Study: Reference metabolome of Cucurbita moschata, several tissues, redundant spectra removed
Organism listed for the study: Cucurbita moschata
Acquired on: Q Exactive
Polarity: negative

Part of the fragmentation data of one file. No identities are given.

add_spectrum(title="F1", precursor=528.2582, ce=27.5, ions=[(229.144, 1000), (454.221, 388), (59.013, 172), (78.958, 161), (152.995, 94), (61.987, 78), (211.133, 60), (383.150, 51), (455.223, 42), (230.148, 37), (125.096, 36), (127.112, 36), (209.118, 36), (96.959, 30), (168.042, 29), (422.159, 27), (242.079, 23), (128.034, 22), (85.028, 21), (118.142, 21), (67.092, 20)])

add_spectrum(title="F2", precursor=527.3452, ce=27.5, ions=[(75.007, 1000), (467.323, 286), (468.327, 48), (449.314, 46), (61.987, 44), (83.049, 40), (59.012, 35), (80.964, 33), (72.992, 31), (85.028, 23), (120.011, 22), (333.230, 15), (71.012, 13), (76.011, 13), (451.331, 13), (81.033, 12), (225.007, 12), (225.161, 12), (76.003, 11), (209.029, 11), (224.177, 11)])

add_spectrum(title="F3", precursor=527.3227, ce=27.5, ions=[(59.013, 1000), (71.013, 181), (485.312, 133), (101.023, 115), (467.301, 103), (113.023, 95), (85.028, 65), (73.028, 61), (89.023, 58), (161.045, 58), (486.316, 25), (99.008, 24), (83.013, 21), (119.034, 21), (95.013, 15), (143.034, 15), (87.008, 14), (468.304, 14), (60.016, 13), (323.259, 13), (57.033, 12), (111.008, 12), (55.018, 10), (125.024, 10), (155.107, 10)])

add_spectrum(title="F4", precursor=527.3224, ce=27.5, ions=[(59.012, 1000), (467.301, 142), (71.013, 127), (485.312, 107), (101.023, 99), (113.023, 72), (85.028, 57), (161.044, 39), (89.023, 37), (73.028, 36), (101.060, 27), (323.259, 24), (99.008, 22), (87.044, 20), (486.319, 19), (83.013, 16), (468.308, 16), (95.013, 13), (119.034, 13), (57.033, 12), (87.008, 12), (125.024, 12), (171.102, 10)])

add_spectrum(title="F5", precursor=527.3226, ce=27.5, ions=[(59.013, 1000), (71.013, 101), (113.023, 87), (467.301, 64), (85.028, 54), (101.023, 38), (161.045, 33), (485.312, 28), (73.028, 24), (89.023, 24), (60.016, 13), (99.008, 13), (468.306, 13), (95.013, 12), (83.013, 11), (155.107, 11), (291.196, 10)])

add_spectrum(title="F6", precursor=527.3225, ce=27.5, ions=[(59.013, 1000), (71.013, 104), (467.301, 98), (113.023, 75), (485.312, 69), (85.028, 54), (101.023, 45), (161.045, 41), (73.028, 28), (468.305, 19), (87.044, 16), (99.008, 16), (83.013, 15), (89.023, 14), (95.013, 12), (60.016, 11), (486.314, 11), (225.112, 10)])

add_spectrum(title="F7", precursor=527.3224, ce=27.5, ions=[(59.012, 1000), (71.013, 109), (113.023, 96), (467.301, 64), (101.023, 50), (85.028, 46), (485.311, 33), (73.028, 32), (89.023, 30), (161.045, 29), (83.013, 17), (95.013, 13), (209.118, 13), (60.016, 12), (99.007, 11), (468.305, 10)])

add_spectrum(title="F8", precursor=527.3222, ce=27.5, ions=[(59.013, 1000), (467.301, 161), (485.312, 157), (71.012, 140), (113.023, 113), (101.023, 88), (85.028, 75), (171.102, 69), (162.953, 41), (73.028, 39), (83.013, 35), (161.045, 31), (78.958, 29), (89.023, 28), (468.305, 27), (486.316, 27), (209.118, 26), (99.008, 19), (95.013, 17), (112.936, 17), (143.034, 17), (207.103, 17), (119.034, 16), (225.114, 16), (291.198, 16), (87.008, 15), (253.094, 15), (57.033, 13), (55.018, 12), (60.016, 12), (339.122, 12), (97.028, 11), (199.097, 11), (227.129, 11), (72.992, 10), (80.964, 10)])

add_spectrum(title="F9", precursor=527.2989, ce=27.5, ions=[(255.233, 1000), (59.012, 814), (319.000, 746), (380.215, 686), (133.966, 651), (170.947, 618), (102.910, 613)])

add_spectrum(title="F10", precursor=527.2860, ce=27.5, ions=[(527.286, 1000), (277.217, 796), (113.023, 405), (85.028, 342), (71.012, 263), (75.007, 229), (59.012, 184), (99.008, 130), (126.994, 93), (249.061, 88), (87.008, 87), (267.071, 86), (68.024, 84), (152.995, 80), (95.013, 78), (89.023, 73), (152.082, 73), (72.992, 72), (78.958, 52), (278.220, 46), (175.024, 41), (236.140, 38), (103.003, 37), (117.018, 36), (205.070, 31), (509.277, 30), (115.003, 29), (153.086, 27), (129.018, 25), (311.168, 24), (73.028, 23), (303.121, 22), (57.033, 21), (80.091, 18), (111.008, 18), (53.000, 16)])

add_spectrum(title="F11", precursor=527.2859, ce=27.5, ions=[(277.217, 1000), (527.286, 785), (113.023, 256), (249.061, 224), (85.028, 207), (75.007, 202), (71.013, 162), (59.012, 145), (99.008, 104), (278.221, 92), (445.235, 78), (87.008, 70), (72.992, 57), (95.013, 44), (175.024, 40), (89.023, 39), (78.958, 36), (117.018, 35), (267.072, 30), (509.276, 30), (231.050, 27), (103.002, 22), (57.033, 20), (115.002, 19), (68.997, 17), (110.984, 16), (185.021, 16), (83.013, 15), (201.112, 15), (73.028, 14), (129.018, 13), (249.035, 12), (250.066, 12), (325.181, 12), (111.008, 11), (114.027, 11)])

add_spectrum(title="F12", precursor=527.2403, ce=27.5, ions=[(277.217, 1000), (445.236, 245), (78.958, 88), (278.220, 67), (110.984, 62), (167.011, 45), (185.021, 42), (59.013, 33), (113.023, 25), (446.238, 21), (75.007, 20), (85.028, 20), (249.062, 19), (71.013, 18), (121.028, 18), (87.007, 16), (233.226, 11)])

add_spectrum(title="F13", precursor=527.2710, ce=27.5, ions=[(467.249, 1000), (71.012, 472), (59.012, 456), (89.023, 316), (101.023, 310), (85.028, 180), (313.083, 168), (335.207, 152), (468.251, 151), (149.045, 144), (131.034, 140), (113.023, 129), (73.028, 117), (111.008, 78), (389.098, 70), (125.023, 61), (293.088, 53), (161.045, 51), (78.958, 50), (83.012, 49), (257.056, 49), (57.033, 45), (191.055, 45), (99.008, 44), (93.033, 43), (233.066, 41), (137.023, 39), (119.034, 38), (72.992, 34), (209.117, 32), (87.008, 29), (96.959, 29), (143.034, 24), (95.013, 23), (97.028, 22), (357.068, 22)])

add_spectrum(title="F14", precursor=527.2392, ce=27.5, ions=[(277.217, 1000), (445.236, 198), (78.958, 84), (278.220, 61), (110.984, 51), (185.021, 42), (167.011, 32), (59.012, 19), (113.023, 18), (446.238, 18), (152.995, 15), (85.028, 12), (71.012, 10), (253.218, 10), (478.296, 10)])

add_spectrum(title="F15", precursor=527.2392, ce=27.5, ions=[(277.217, 1000), (445.236, 242), (78.958, 89), (278.221, 65), (110.984, 56), (167.011, 51), (185.021, 49), (446.240, 25), (59.012, 11)])

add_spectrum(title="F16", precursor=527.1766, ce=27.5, ions=[(121.028, 1000), (163.039, 893), (135.044, 602), (59.013, 513), (71.013, 383), (89.023, 354), (147.044, 326), (151.039, 282), (107.049, 280), (134.036, 273), (101.023, 261), (239.071, 223), (78.958, 221), (165.055, 218), (93.034, 201), (109.029, 148), (119.049, 137), (479.156, 137), (119.034, 129), (181.050, 126), (123.044, 125), (149.023, 120), (357.107, 102), (241.162, 91), (179.034, 88), (347.249, 88), (187.109, 84), (87.930, 77)])

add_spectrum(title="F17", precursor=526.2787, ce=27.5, ions=[(526.279, 1000), (329.233, 591), (78.958, 383), (211.134, 300), (229.144, 172), (196.037, 129), (140.011, 109), (171.102, 107), (152.995, 66), (99.080, 59), (183.139, 49), (330.238, 46), (214.048, 31), (127.112, 27), (139.112, 27), (209.118, 25), (293.214, 24), (61.987, 22), (59.012, 18), (193.122, 17), (125.096, 15), (212.137, 15), (328.220, 15), (482.283, 15), (167.143, 14), (75.007, 13), (199.134, 12), (244.146, 12), (227.165, 11), (230.149, 11)])

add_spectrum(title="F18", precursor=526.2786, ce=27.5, ions=[(329.233, 1000), (526.278, 768), (211.133, 420), (78.958, 310), (229.144, 245), (171.102, 119), (183.138, 80), (330.237, 73), (214.048, 68), (152.995, 66), (140.011, 59), (99.080, 56), (127.112, 49), (171.005, 40), (70.000, 37), (243.135, 37), (139.112, 33), (193.123, 31), (196.037, 31), (209.118, 26), (167.143, 24), (320.159, 24), (311.223, 22), (293.213, 21), (212.137, 20), (364.145, 19), (96.969, 18), (125.096, 18), (185.116, 16), (260.142, 16), (261.145, 14), (57.033, 13), (242.131, 12), (319.154, 12), (165.127, 11), (129.091, 10)])

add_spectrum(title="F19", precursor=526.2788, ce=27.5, ions=[(526.279, 1000), (329.233, 997), (78.958, 663), (211.133, 413), (229.144, 245), (171.102, 212), (152.995, 120), (171.006, 101), (330.237, 95), (99.080, 72), (139.112, 72), (214.048, 66), (183.138, 65), (127.112, 51), (140.011, 51), (96.968, 37), (293.213, 31), (212.137, 27), (209.118, 26), (196.038, 25), (311.222, 21), (59.012, 20), (125.096, 20), (167.144, 19), (193.124, 18), (229.123, 18), (242.130, 16), (85.028, 14), (320.161, 14), (243.135, 13), (172.105, 12), (57.033, 11), (225.148, 11), (452.241, 11), (61.987, 10), (71.013, 10)])

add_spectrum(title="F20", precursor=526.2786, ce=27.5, ions=[(329.233, 1000), (526.279, 717), (211.133, 461), (229.144, 278), (78.958, 187), (330.237, 81), (183.139, 80), (99.080, 71), (214.048, 70), (140.011, 49), (152.995, 45), (171.102, 40), (127.112, 28), (212.137, 27), (193.123, 26), (196.038, 24), (293.212, 24), (209.117, 23), (125.097, 22), (347.184, 22), (96.968, 20), (167.144, 20), (311.223, 19), (59.012, 18), (57.033, 13), (165.128, 12), (171.005, 12), (199.134, 12), (71.013, 11), (83.049, 11), (230.147, 11), (155.143, 10)])

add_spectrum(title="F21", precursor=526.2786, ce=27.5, ions=[(329.233, 1000), (526.279, 717), (211.133, 461), (229.144, 278), (78.958, 187), (330.237, 81), (183.139, 80), (99.080, 71), (214.048, 70), (140.011, 49), (152.995, 45), (171.102, 40), (127.112, 28), (212.137, 27), (193.123, 26), (196.038, 24), (293.212, 24), (209.117, 23), (125.097, 22), (347.184, 22), (96.968, 20), (167.144, 20), (311.223, 19), (59.012, 18), (57.033, 13), (165.128, 12), (171.005, 12), (199.134, 12), (71.013, 11), (83.049, 11), (230.147, 11), (155.143, 10)])

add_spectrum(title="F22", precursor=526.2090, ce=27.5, ions=[(126.995, 1000), (68.024, 781), (152.082, 134), (149.057, 127), (233.116, 77), (193.047, 62), (341.135, 51), (164.082, 37), (127.998, 32), (122.047, 22), (398.206, 18), (292.086, 14), (232.107, 10)])

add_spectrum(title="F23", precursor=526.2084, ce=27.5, ions=[(126.995, 1000), (68.024, 642), (152.082, 264), (149.057, 128), (233.115, 78), (193.047, 50), (361.118, 46), (341.136, 39), (164.082, 34), (127.998, 25), (122.046, 23), (398.204, 17), (153.086, 11)])

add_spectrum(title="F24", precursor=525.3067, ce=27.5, ions=[(59.013, 1000), (113.023, 226), (71.013, 207), (483.296, 115), (465.285, 114), (89.023, 103), (85.028, 93), (101.023, 92), (73.028, 47), (119.034, 44), (289.181, 36), (95.013, 33), (161.045, 30), (83.013, 20), (466.289, 19), (143.034, 18), (99.008, 16), (484.299, 16), (72.992, 12), (179.056, 12), (60.016, 11), (87.008, 11), (225.114, 10)])

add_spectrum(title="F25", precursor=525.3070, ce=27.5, ions=[(59.013, 1000), (113.023, 112), (71.013, 110), (89.023, 57), (101.023, 50), (85.028, 43), (483.296, 26), (73.028, 25), (465.285, 22), (119.034, 19), (161.044, 18), (57.033, 12), (60.016, 11), (95.012, 10)])

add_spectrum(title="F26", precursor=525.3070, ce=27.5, ions=[(59.012, 1000), (71.013, 155), (113.023, 146), (483.296, 128), (465.286, 109), (101.023, 88), (85.028, 73), (89.023, 52), (73.028, 41), (161.044, 30), (119.034, 25), (83.013, 23), (95.013, 21), (99.007, 18), (484.299, 16), (466.287, 14), (57.033, 11), (60.016, 11), (143.034, 11), (112.936, 10)])

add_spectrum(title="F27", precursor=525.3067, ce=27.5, ions=[(59.012, 1000), (71.013, 117), (465.285, 112), (113.023, 77), (483.297, 62), (85.028, 52), (101.023, 49), (73.028, 33), (161.045, 30), (89.023, 24), (99.007, 19), (153.091, 19), (83.013, 17), (95.013, 15), (68.024, 13), (466.294, 13), (57.033, 11), (225.113, 11), (321.245, 11), (160.956, 10)])

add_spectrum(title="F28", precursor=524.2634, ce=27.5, ions=[(78.958, 1000), (524.263, 707), (152.995, 214), (171.006, 188), (59.013, 88), (149.060, 86), (96.968, 80), (327.216, 58), (463.175, 43), (131.049, 36), (171.102, 30), (371.129, 27), (61.987, 26), (450.227, 24), (140.011, 19), (431.151, 18), (283.191, 16), (285.114, 15), (401.138, 15), (130.041, 13), (357.228, 13), (196.037, 12), (358.123, 11), (417.170, 11), (121.028, 10), (225.054, 10), (227.130, 10), (369.129, 10)])

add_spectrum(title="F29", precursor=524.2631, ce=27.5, ions=[(327.218, 1000), (524.263, 735), (171.102, 276), (211.133, 233), (78.958, 228), (229.144, 131), (183.138, 98), (85.028, 96), (328.221, 84), (214.048, 72), (97.065, 70), (152.995, 63), (140.010, 56), (291.196, 54), (201.112, 47), (196.038, 36), (137.096, 32), (57.033, 27), (71.012, 27), (221.117, 24), (127.112, 20), (172.105, 19), (135.044, 18), (171.006, 18), (59.012, 17), (125.096, 17), (209.117, 17), (289.181, 17), (155.107, 16), (401.136, 16), (69.033, 15), (193.122, 15), (309.206, 15), (96.968, 13), (212.137, 13), (273.186, 13)])

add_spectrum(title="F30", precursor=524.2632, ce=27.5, ions=[(524.264, 1000), (78.958, 708), (327.218, 546), (211.134, 188), (171.102, 165), (140.011, 132), (196.037, 132), (183.138, 111), (152.995, 110), (85.028, 90), (229.144, 84), (275.165, 78), (276.168, 65), (97.065, 64), (171.006, 57), (135.044, 56), (214.049, 54), (102.019, 50), (141.091, 50), (59.013, 47), (328.221, 38), (260.141, 32), (57.033, 29), (96.968, 28), (101.023, 25), (209.118, 25), (71.013, 24), (291.197, 24), (75.008, 22), (127.111, 20), (137.096, 18), (221.118, 18), (83.049, 16), (125.096, 16), (274.157, 15), (174.068, 14)])

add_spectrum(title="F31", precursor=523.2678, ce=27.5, ions=[(295.228, 1000), (523.266, 583), (152.995, 244), (195.139, 221), (277.217, 208), (78.958, 198), (296.231, 85), (59.012, 63), (171.004, 29), (113.096, 22), (171.100, 21), (227.032, 21), (96.969, 20), (293.211, 18)])

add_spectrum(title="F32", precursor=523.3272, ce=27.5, ions=[(311.223, 1000), (185.117, 577), (293.212, 205), (312.226, 99), (523.328, 85), (181.123, 79), (171.102, 59), (229.107, 56), (167.107, 53), (461.327, 43), (125.096, 35), (201.112, 30), (153.128, 29), (186.121, 29), (479.338, 28), (57.033, 25), (249.221, 22), (97.065, 21), (129.092, 20), (211.132, 18), (325.237, 18), (85.028, 17), (199.134, 17), (127.112, 16), (139.112, 16), (197.117, 16), (141.128, 15), (367.245, 14), (417.339, 12), (480.339, 12), (123.081, 11), (151.112, 11), (169.122, 11), (228.136, 11), (265.217, 11), (295.226, 11)])

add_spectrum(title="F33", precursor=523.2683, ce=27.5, ions=[(295.228, 1000), (523.267, 964), (152.995, 466), (78.958, 326), (277.217, 285), (195.138, 159), (171.102, 122), (59.012, 88), (296.231, 80), (227.033, 49), (171.006, 45), (71.013, 31), (96.968, 27), (243.122, 24), (57.033, 23)])

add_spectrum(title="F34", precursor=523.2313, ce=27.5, ions=[(78.958, 1000), (152.995, 936), (88.987, 278), (433.236, 146), (436.255, 94), (96.959, 86), (96.969, 77), (153.998, 69), (282.252, 62), (281.248, 52), (60.992, 47), (171.005, 47), (255.234, 36), (435.252, 27), (279.233, 23), (105.983, 18), (254.054, 18), (54.958, 16), (113.946, 16), (410.973, 16), (79.956, 15), (83.085, 15), (85.953, 14), (95.092, 14)])

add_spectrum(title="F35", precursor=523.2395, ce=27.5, ions=[(463.219, 1000), (59.013, 547), (71.013, 538), (89.023, 423), (101.023, 380), (149.044, 264), (131.034, 186), (85.028, 181), (78.958, 166), (361.165, 123), (113.023, 106), (331.176, 99), (464.220, 99), (152.995, 89), (191.056, 85), (73.028, 73), (72.992, 65), (83.012, 58), (161.045, 52), (165.055, 52), (121.029, 48), (133.049, 45), (111.008, 41), (287.186, 41), (301.144, 41), (125.024, 35), (281.081, 34), (97.028, 31), (58.005, 30), (119.035, 30), (201.112, 29), (243.104, 29), (128.867, 26)])

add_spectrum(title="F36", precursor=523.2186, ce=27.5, ions=[(523.218, 1000), (361.165, 880), (165.055, 235), (85.028, 223), (59.013, 221), (71.013, 201), (101.023, 163), (121.028, 107), (362.169, 107), (122.036, 105), (89.023, 98), (346.142, 96), (96.959, 89), (179.070, 66), (147.044, 65), (113.023, 63), (191.019, 53), (343.155, 52), (109.028, 46), (119.034, 42), (83.013, 41), (57.033, 38), (463.216, 37), (73.028, 36), (313.143, 32), (87.008, 31), (347.149, 31), (135.044, 29), (111.008, 28), (147.029, 28), (161.059, 26), (99.008, 24), (123.044, 24), (137.023, 24), (129.019, 23), (55.017, 22)])

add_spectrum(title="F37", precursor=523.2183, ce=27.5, ions=[(275.165, 1000), (135.044, 607), (274.157, 474), (174.068, 155), (276.168, 97), (523.220, 82), (59.012, 72), (245.154, 67), (122.036, 64), (175.075, 50), (189.091, 48), (85.028, 47), (71.012, 44), (148.052, 43), (257.154, 43), (419.207, 43), (152.071, 40), (136.051, 39), (101.023, 29), (242.131, 29), (107.049, 28), (230.131, 22), (361.297, 22), (122.060, 21), (289.144, 20), (160.052, 19), (113.023, 18), (83.049, 17), (159.044, 17), (283.109, 16), (317.175, 15), (78.958, 14), (301.181, 14), (164.047, 13), (260.141, 13), (89.023, 12)])

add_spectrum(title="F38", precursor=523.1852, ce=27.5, ions=[(523.185, 1000), (80.964, 642), (94.980, 157), (225.007, 151), (164.985, 113), (79.956, 100), (71.012, 98), (78.985, 61), (148.990, 61), (152.985, 57), (134.975, 50), (101.023, 36), (106.980, 36), (85.028, 35), (299.043, 35), (122.975, 31), (59.012, 28), (125.023, 25), (206.996, 24), (87.007, 23), (115.002, 21), (73.028, 17), (223.133, 17), (287.223, 17), (96.959, 16), (136.990, 15), (70.066, 14), (97.028, 13), (63.961, 10), (69.033, 10), (127.039, 10), (70.062, 9), (111.008, 8), (78.958, 7), (81.033, 7), (113.023, 7)])

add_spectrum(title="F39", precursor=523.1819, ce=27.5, ions=[(317.139, 1000), (230.131, 977), (121.028, 763), (523.184, 624), (258.126, 608), (289.144, 597), (203.071, 264), (80.964, 255), (71.013, 246), (273.149, 205), (85.028, 196), (190.063, 196), (149.023, 185), (59.012, 168), (175.076, 168), (245.154, 151), (99.044, 141), (162.068, 136), (101.023, 128), (359.150, 120), (318.142, 96), (225.007, 94), (78.958, 90), (150.032, 89), (302.116, 85), (113.024, 83), (161.060, 83), (231.134, 83), (451.199, 79), (361.128, 72), (94.980, 67), (115.002, 66), (89.023, 61), (290.148, 57), (73.028, 56), (259.128, 52)])

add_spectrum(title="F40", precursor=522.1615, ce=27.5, ions=[(61.987, 1000), (59.013, 278), (78.958, 119), (268.106, 101), (269.110, 86), (280.105, 75), (152.995, 59), (61.017, 52), (267.102, 48), (270.113, 47), (60.016, 39), (251.096, 35), (250.094, 30), (143.045, 29), (282.112, 29), (463.217, 24), (508.662, 20)])
